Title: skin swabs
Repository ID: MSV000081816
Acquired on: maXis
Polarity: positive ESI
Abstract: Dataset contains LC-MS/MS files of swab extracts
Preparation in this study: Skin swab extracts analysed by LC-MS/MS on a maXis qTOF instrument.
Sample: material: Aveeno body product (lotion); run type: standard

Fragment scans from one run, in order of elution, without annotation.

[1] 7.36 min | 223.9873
(200.9721,999) / (138.9721,356) / (143.9571,356) / (182.9676,356) / (163.1512,329) / (201.9698,317) / (141.9563,288) / (184.9945,279) / (117.9786,244) / (184.9702,244) / (169.9391,241) / (137.0449,220) / (137.9614,212) / (86.0571,206)

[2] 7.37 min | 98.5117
(97.0075,999) / (90.0087,733) / (87.0028,448) / (82.9960,116)

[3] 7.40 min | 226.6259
(164.9823,999) / (143.9586,700) / (184.9876,489) / (146.9841,486) / (116.9684,321) / (161.9735,263) / (212.0176,255) / (191.9978,239) / (127.0031,236) / (145.9760,230) / (121.1002,228) / (186.9553,211) / (140.9988,206) / (145.0182,203)

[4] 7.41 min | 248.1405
(164.9843,999) / (208.1161,820) / (206.1141,624) / (187.9984,619) / (177.1646,554) / (182.0189,538) / (226.1644,478) / (182.9310,418) / (166.9882,407) / (183.0448,402) / (163.9727,396) / (225.0576,396) / (131.9721,391) / (146.9618,375)

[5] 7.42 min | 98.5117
(97.0102,999) / (88.0015,788)

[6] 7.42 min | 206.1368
(188.1220,999) / (103.0256,752) / (170.1206,556)

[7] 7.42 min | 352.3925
(352.3944,999) / (331.3030,157) / (111.0602,63) / (99.0622,40) / (270.3214,36) / (141.9579,35) / (152.9628,32) / (195.2238,29) / (313.2882,29) / (285.2586,28) / (349.3302,27) / (244.9213,24) / (77.0322,24) / (143.1228,22)

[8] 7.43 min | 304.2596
(304.2611,999) / (174.9574,275) / (297.8761,262) / (172.9543,219) / (135.9254,193) / (263.8767,172) / (298.9436,159) / (194.0003,135) / (147.0610,134) / (252.8972,114) / (279.9218,105) / (253.8843,87) / (302.2415,65) / (192.9553,54)

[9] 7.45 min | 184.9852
(143.9591,999) / (161.9714,739) / (127.9766,589) / (117.9800,474) / (144.9612,423) / (116.9698,395) / (98.9638,364) / (99.9732,346) / (140.9973,337) / (163.9704,262) / (118.9710,247) / (139.9866,225) / (114.9667,214) / (125.9618,199)

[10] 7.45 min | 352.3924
(352.3920,999) / (331.3030,233) / (101.0422,67) / (279.1964,58) / (195.0383,44) / (295.2879,44) / (97.0456,32) / (111.0632,32) / (349.3144,29) / (235.2439,28) / (129.0721,27) / (267.2535,25) / (271.3194,24) / (103.0742,24)

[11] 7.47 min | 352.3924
(352.3937,999) / (331.3053,155) / (313.2965,97) / (295.2778,69) / (77.0070,43) / (258.0074,43) / (99.0665,39) / (98.9830,36) / (228.1192,36) / (303.2651,34) / (260.0651,32) / (310.8578,28) / (141.1187,27) / (311.2767,25)

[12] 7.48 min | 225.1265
(200.9737,999) / (182.9649,615) / (140.9930,391) / (177.9642,277) / (138.9720,247) / (184.9850,236) / (154.0171,228) / (109.1018,219) / (202.9750,206) / (156.9890,189) / (164.9923,178) / (161.9752,176) / (201.9792,150) / (113.9616,146)

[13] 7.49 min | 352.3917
(352.3940,999) / (331.3053,186) / (313.3033,54) / (131.0917,50) / (98.0811,49) / (127.0971,49) / (143.0928,47) / (101.0395,47) / (113.0802,37) / (269.9301,35) / (214.2502,34) / (298.3412,34) / (221.0955,32) / (223.2361,30)

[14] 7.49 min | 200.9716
(200.9731,999) / (177.9801,390) / (140.9608,317) / (87.0403,301) / (177.9543,301) / (181.0264,258) / (159.9760,221) / (141.9340,218) / (178.9637,218) / (128.9503,215) / (182.9856,188) / (120.9557,163) / (183.1197,43)

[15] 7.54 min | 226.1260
(113.9615,999) / (95.0845,535) / (161.9695,410) / (184.9843,395) / (154.9923,392) / (192.1020,314) / (156.9952,294) / (187.0202,277) / (169.0011,245) / (117.9607,230) / (119.0851,225) / (194.2330,210) / (98.0358,201) / (154.0141,201)

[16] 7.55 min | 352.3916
(352.3931,999) / (331.3025,431) / (298.3481,137) / (331.7155,65) / (141.9621,61) / (141.9794,59) / (311.2742,59) / (97.0470,58) / (206.0124,54) / (224.9053,51) / (339.8342,44) / (313.2838,44) / (260.0792,41) / (269.8319,41)

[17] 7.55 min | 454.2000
(454.1995,999) / (366.1570,470) / (298.1154,423) / (413.2057,423) / (384.1553,328) / (452.1984,285) / (238.0620,263) / (385.1827,234) / (291.1089,232) / (180.0579,226) / (325.1363,222) / (212.0447,211) / (139.0770,209) / (240.0434,193)

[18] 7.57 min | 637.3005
(581.2420,999) / (582.2367,436) / (333.2331,414) / (325.2747,407) / (310.0286,360) / (335.2486,356) / (303.1601,345) / (337.0222,342) / (318.7994,316) / (447.4188,312) / (199.0255,309) / (223.1699,280) / (393.0804,280) / (175.0146,273)

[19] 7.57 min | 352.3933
(352.3964,999) / (331.3021,347) / (298.3429,260) / (329.1937,107) / (313.2915,77) / (98.9860,72) / (184.8876,67) / (171.1235,65) / (299.9206,63) / (263.8802,60) / (131.0891,59) / (350.3578,59) / (203.1842,57) / (294.0211,54)

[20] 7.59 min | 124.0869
(124.0870,999) / (115.9628,240)

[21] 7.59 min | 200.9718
(200.9743,999) / (160.9494,463) / (171.9951,264) / (123.0408,222) / (158.9738,222) / (158.9580,220) / (143.9759,215) / (165.9712,208) / (138.9676,206) / (177.9814,201) / (141.9357,175) / (159.9707,171) / (179.9799,150) / (116.9744,145)

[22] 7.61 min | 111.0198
(111.0181,999) / (99.0125,986) / (90.0061,899) / (88.0049,741) / (109.0135,666) / (91.0295,119)

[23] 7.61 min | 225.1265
(200.9744,999) / (201.9777,394) / (141.9365,372) / (113.9639,331) / (182.9668,285) / (172.9862,271) / (162.0096,264) / (151.1531,251) / (145.9945,242) / (190.9215,215) / (188.0290,213) / (155.9732,189) / (220.0047,179) / (138.9633,172)

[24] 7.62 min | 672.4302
(672.4325,999) / (669.9556,243) / (133.0880,83) / (421.2407,38) / (313.3036,34) / (342.2710,33) / (333.1919,33) / (670.4531,29) / (458.3210,29) / (225.2246,28) / (233.2268,26) / (481.2537,26) / (169.1949,26) / (331.1750,26)

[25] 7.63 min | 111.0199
(100.0126,999) / (111.0221,696) / (99.0122,644) / (77.9965,509) / (98.0121,286) / (99.9459,281) / (100.9465,176) / (99.9317,171) / (99.0764,113) / (100.9084,91) / (101.0868,88) / (91.9901,69) / (88.0006,41)

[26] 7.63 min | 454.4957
(454.4982,999) / (384.1636,80) / (202.2147,65) / (366.1524,61) / (385.1645,55) / (145.9872,49) / (343.1655,43) / (408.1933,42) / (433.2152,38) / (415.1934,36) / (336.0966,36) / (298.3412,31) / (300.0825,31) / (388.0447,30)

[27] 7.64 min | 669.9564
(177.1202,999) / (669.9535,719) / (405.0156,600) / (335.2596,559) / (667.5053,518) / (644.8779,494) / (362.1768,446) / (484.9404,434) / (551.3146,428) / (623.2327,416) / (172.0145,410) / (643.7605,387) / (657.3725,375) / (646.9976,363)

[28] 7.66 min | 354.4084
(354.4100,999) / (331.3022,124) / (352.3942,62) / (332.3041,21) / (352.2546,17) / (228.1189,15) / (313.2901,13) / (298.3478,12) / (131.0866,11) / (97.0990,11) / (230.2087,11) / (315.3740,11) / (333.2976,10) / (145.1020,9)

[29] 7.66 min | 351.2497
(351.2523,999) / (331.3042,134) / (347.1825,110) / (263.1308,107) / (98.9837,105) / (159.9682,96) / (299.3430,94) / (303.8640,86) / (191.0513,85) / (289.2010,85) / (310.2101,78) / (313.2881,76) / (329.9180,76) / (289.8094,51)

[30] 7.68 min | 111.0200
(111.0184,999) / (88.0042,965) / (98.9638,572) / (99.0104,402) / (100.0128,356) / (91.0061,334)

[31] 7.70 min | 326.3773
(326.3773,999) / (284.2954,116) / (243.8861,64) / (185.0171,29) / (145.0431,26) / (99.0799,24) / (174.8444,24) / (168.9789,23) / (279.2329,21) / (142.0962,21) / (171.9847,19) / (156.9892,18) / (324.3393,15) / (303.2842,10)

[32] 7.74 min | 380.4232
(380.4276,999) / (298.3467,444) / (299.3468,57) / (265.2443,30) / (300.8754,29) / (243.0009,27) / (378.2892,25) / (300.3484,24) / (359.3459,23) / (355.2396,23) / (284.2873,20) / (378.2174,17) / (378.3321,17) / (301.2969,15)

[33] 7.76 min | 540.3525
(540.3544,999) / (339.2951,262) / (537.6140,226) / (521.7728,198) / (523.4064,198) / (282.2222,188) / (537.8837,188) / (228.1237,186) / (232.1313,186) / (172.0221,184) / (537.5697,184) / (327.9744,182) / (225.0407,172) / (499.3973,172)

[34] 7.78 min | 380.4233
(380.4247,999) / (298.3491,265) / (339.1868,130) / (299.3470,72) / (357.1913,57) / (355.1891,49) / (341.1807,24) / (199.0278,23) / (237.1152,21) / (209.0838,19) / (237.8735,18) / (200.9962,18) / (159.9985,18) / (181.0621,17)

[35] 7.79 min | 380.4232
(380.4246,999) / (298.3481,344) / (299.3469,87) / (339.1822,65) / (355.1913,49) / (357.1969,29) / (340.1763,26) / (354.1493,21) / (294.0615,21) / (331.1579,20) / (337.1896,19) / (235.0330,18) / (274.0092,17) / (320.2413,17)

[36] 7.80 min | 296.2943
(296.2961,999) / (141.1168,65) / (233.9064,57) / (169.9617,55) / (256.2680,53) / (89.0545,52) / (242.8122,50) / (271.9864,49) / (260.0553,46) / (280.0652,44) / (294.2253,40) / (266.0673,38) / (200.8680,38) / (277.0329,34)

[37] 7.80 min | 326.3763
(326.3756,999) / (284.2956,641) / (285.2955,146) / (261.8948,114) / (215.8861,72) / (189.1702,58) / (289.0508,56) / (301.8853,56) / (194.1547,49) / (207.2078,47) / (267.2351,47) / (239.2512,43) / (265.2475,42) / (256.2323,38)

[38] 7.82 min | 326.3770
(326.3763,999) / (284.2951,286) / (285.2945,101) / (324.3237,59) / (217.8871,49) / (240.9572,49) / (243.8835,43) / (286.3090,42) / (199.8615,40) / (211.9390,39) / (284.9047,39) / (234.8992,38) / (262.8936,38) / (263.9099,37)

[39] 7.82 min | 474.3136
(98.9841,999) / (431.1922,904) / (452.8922,850) / (174.9091,659) / (327.1470,653) / (419.1407,625) / (317.1022,619) / (431.2329,619) / (304.9821,591) / (372.7092,564) / (399.9684,557) / (451.8225,537) / (325.0970,524) / (193.0468,503)

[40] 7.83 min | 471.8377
(469.5177,999) / (469.3718,308) / (125.0560,274) / (378.0288,265) / (157.0884,196) / (196.9365,185) / (469.4173,174) / (401.7767,172) / (468.5141,158) / (424.7898,147) / (335.2592,145) / (470.2887,145) / (144.0657,143) / (409.9261,140)

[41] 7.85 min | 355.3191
(331.3027,999) / (332.3056,297) / (349.3115,128) / (314.3044,112) / (313.2921,109) / (99.0600,105) / (132.0911,96) / (155.1254,94) / (101.0460,83) / (115.9632,80) / (131.0846,75) / (145.1076,74) / (113.0598,73) / (125.1365,71)

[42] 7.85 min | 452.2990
(278.8158,999) / (175.0026,967) / (384.3074,870) / (411.9838,838) / (449.4041,720) / (411.2255,698) / (423.8477,687) / (371.8032,677) / (441.8221,580) / (450.3214,558) / (190.9408,537) / (428.1449,537) / (329.7993,526) / (433.8275,526)

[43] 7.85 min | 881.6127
(881.6177,999) / (799.3805,160) / (354.2981,139) / (877.6784,125) / (732.0710,117) / (696.7663,113) / (401.9138,93) / (409.2656,91) / (841.0053,91) / (649.0419,89) / (862.0113,89) / (836.5491,87) / (796.5301,86) / (330.1418,82)

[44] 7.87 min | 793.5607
(793.5618,999) / (791.5452,15) / (546.0915,14) / (168.0858,14) / (790.6116,14) / (791.3976,11) / (772.5996,10) / (715.1117,10) / (750.0715,10) / (763.7517,10) / (740.7668,10) / (615.6550,9) / (702.4360,9) / (262.0298,8)

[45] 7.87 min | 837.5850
(837.5932,999) / (329.7922,56) / (760.5383,55) / (636.9750,52) / (685.4327,51) / (469.9571,50) / (724.7548,49) / (641.4142,48) / (834.2865,47) / (715.0869,46) / (289.9483,45) / (750.3882,45) / (833.6716,43) / (791.6364,41)

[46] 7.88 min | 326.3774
(326.3738,999) / (243.8861,133) / (284.2942,124) / (261.8911,83) / (216.8997,65) / (324.3419,64) / (245.8757,63) / (262.8867,61) / (211.9417,60) / (117.0959,50) / (181.1527,41) / (253.9058,41) / (283.2635,32) / (285.3034,30)

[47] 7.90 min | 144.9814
(144.9808,999) / (121.9674,789) / (131.9673,195) / (119.9762,156) / (103.9548,127) / (122.0144,113) / (117.9848,109) / (85.0372,77) / (78.9296,65) / (115.9651,36) / (122.9644,23)

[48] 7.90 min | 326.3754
(326.3794,999) / (284.2908,186) / (261.8922,77) / (202.8790,76) / (212.8793,74) / (247.1274,62) / (285.2065,54) / (236.9590,51) / (215.8899,46) / (287.3077,38) / (287.3423,30) / (247.2125,25) / (285.9035,20)

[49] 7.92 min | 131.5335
(111.0174,999) / (116.9706,630) / (115.9617,456) / (100.0107,420) / (89.9066,412) / (119.0126,385) / (112.0188,369) / (118.9646,293) / (117.9572,254) / (128.9657,250) / (112.8829,182)

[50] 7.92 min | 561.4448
(561.4506,999) / (528.0587,260) / (139.0293,246) / (339.3390,246) / (524.4100,213) / (266.9575,208) / (245.9708,203) / (405.8109,203) / (421.1508,198) / (332.9867,177) / (534.7974,177) / (150.9397,172) / (392.2757,172) / (558.5671,151)

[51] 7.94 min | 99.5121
(99.5155,999) / (90.5087,871)

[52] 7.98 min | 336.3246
(336.3254,999) / (319.3038,833) / (121.1059,233) / (301.2841,188) / (95.0834,137) / (212.2046,134) / (254.2477,105) / (254.8744,105) / (170.1532,98) / (161.1355,94) / (125.1284,89) / (239.2138,89) / (320.3153,89) / (184.1732,83)

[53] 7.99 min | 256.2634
(256.2634,999) / (233.8976,215) / (213.8941,176) / (194.8644,141) / (188.1232,136) / (139.9905,133) / (196.8685,129) / (254.2442,125) / (169.0329,122) / (203.8726,107) / (100.9551,98) / (193.8680,89) / (199.0283,83) / (213.8647,62)

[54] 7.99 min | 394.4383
(394.4388,999) / (298.3475,373) / (299.3517,69) / (319.3033,59) / (333.1604,49) / (392.4385,46) / (353.2859,44) / (364.3184,42) / (313.1651,42) / (298.3077,42) / (351.9235,38) / (305.1115,34) / (177.0002,30) / (185.0048,28)

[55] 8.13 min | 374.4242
(374.4231,999) / (243.2769,27) / (248.2846,17) / (298.3444,14) / (296.3304,10) / (198.2193,9)

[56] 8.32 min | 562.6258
(562.6283,999) / (298.3435,125) / (560.6094,51) / (560.8353,43) / (243.1539,39) / (497.3454,37) / (140.0323,27) / (505.3307,26) / (303.2504,25) / (312.3652,25) / (238.2482,23) / (297.3284,22) / (560.3553,21) / (341.3517,20)

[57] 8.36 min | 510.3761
(133.0882,999) / (199.1240,427) / (168.1052,285) / (508.5776,285) / (224.1608,261) / (221.1379,248) / (131.0690,227) / (277.1558,216) / (177.1041,195) / (220.1407,192) / (384.2315,190) / (342.3454,121) / (360.7827,53)

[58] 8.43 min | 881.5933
(881.5934,999) / (876.4430,12) / (821.6010,11) / (844.5547,7) / (879.0902,6) / (397.2496,6)

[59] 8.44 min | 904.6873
(904.6906,999) / (89.0604,434) / (117.0929,186) / (133.0905,123) / (256.2407,121) / (341.3276,121) / (128.1507,118) / (858.5172,118) / (843.6829,109) / (221.1351,107) / (150.1278,105) / (135.0915,98) / (889.6658,94) / (887.6835,85)

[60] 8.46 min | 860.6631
(860.6658,999) / (341.3389,144) / (843.6324,118) / (131.0732,110) / (133.0879,110) / (342.3501,101) / (111.1147,100) / (117.0890,82) / (177.1107,73) / (309.2018,68) / (295.0642,66) / (649.5182,65) / (327.1798,63) / (844.6603,58)
